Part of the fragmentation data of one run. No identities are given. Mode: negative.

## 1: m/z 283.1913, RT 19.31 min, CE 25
189.182 43
222.021 43
234.052 38
239.201 44
240.870 57
265.181 100

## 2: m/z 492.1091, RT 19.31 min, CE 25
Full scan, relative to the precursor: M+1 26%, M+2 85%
220.853 21
258.906 3
291.213 2
332.747 2
456.060 5
456.133 100
492.109 41

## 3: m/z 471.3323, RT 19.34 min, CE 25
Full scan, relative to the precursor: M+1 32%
98.273 100
126.223 89
162.488 96
163.542 72
264.231 79
359.338 80

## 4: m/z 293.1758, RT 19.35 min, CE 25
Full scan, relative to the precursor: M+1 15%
193.159 16
208.064 13
220.147 21
221.129 2
221.154 75
236.105 100
236.133 3
249.186 9
293.178 75

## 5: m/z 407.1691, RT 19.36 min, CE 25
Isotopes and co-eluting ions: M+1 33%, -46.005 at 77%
112.984 81
118.888 33
168.937 35
301.234 100
403.339 39

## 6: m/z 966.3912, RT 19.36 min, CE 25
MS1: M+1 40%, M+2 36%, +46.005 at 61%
78.917 34
80.916 100
98.906 19
110.951 17
227.194 48
301.222 45
940.034 23

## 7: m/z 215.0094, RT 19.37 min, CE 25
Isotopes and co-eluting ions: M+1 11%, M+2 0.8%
182.859 1
215.009 100

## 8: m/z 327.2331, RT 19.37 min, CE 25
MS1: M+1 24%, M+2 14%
75.008 27
279.101 23
283.244 100
301.229 64

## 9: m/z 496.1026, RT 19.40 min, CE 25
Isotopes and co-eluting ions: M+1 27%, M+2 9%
222.849 10
224.845 10
265.148 10
301.225 12
391.884 12
458.131 100
460.128 67
496.103 82

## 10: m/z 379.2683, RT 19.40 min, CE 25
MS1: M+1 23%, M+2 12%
78.677 43
81.677 43
105.001 47
114.639 40
301.230 100
333.898 49

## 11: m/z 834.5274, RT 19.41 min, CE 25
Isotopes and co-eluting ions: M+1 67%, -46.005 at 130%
303.233 100
429.433 52
458.404 57
654.617 58

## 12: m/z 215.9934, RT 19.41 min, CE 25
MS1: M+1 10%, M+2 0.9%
125.872 1
144.008 2
157.862 1
215.993 100

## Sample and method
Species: Mus musculus
MS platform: Thermo Q Exactive Plus Orbitrap
Study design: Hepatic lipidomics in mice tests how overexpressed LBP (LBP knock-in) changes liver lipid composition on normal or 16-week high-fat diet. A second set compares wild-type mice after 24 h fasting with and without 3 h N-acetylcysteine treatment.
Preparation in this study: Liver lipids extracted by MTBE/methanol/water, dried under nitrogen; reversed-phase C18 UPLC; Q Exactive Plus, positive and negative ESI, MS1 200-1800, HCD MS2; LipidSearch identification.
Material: liver
Method: negative mode, reversed phase C18
Genotype: wild type
Treatment: 24 h fasting, no NAC
Project: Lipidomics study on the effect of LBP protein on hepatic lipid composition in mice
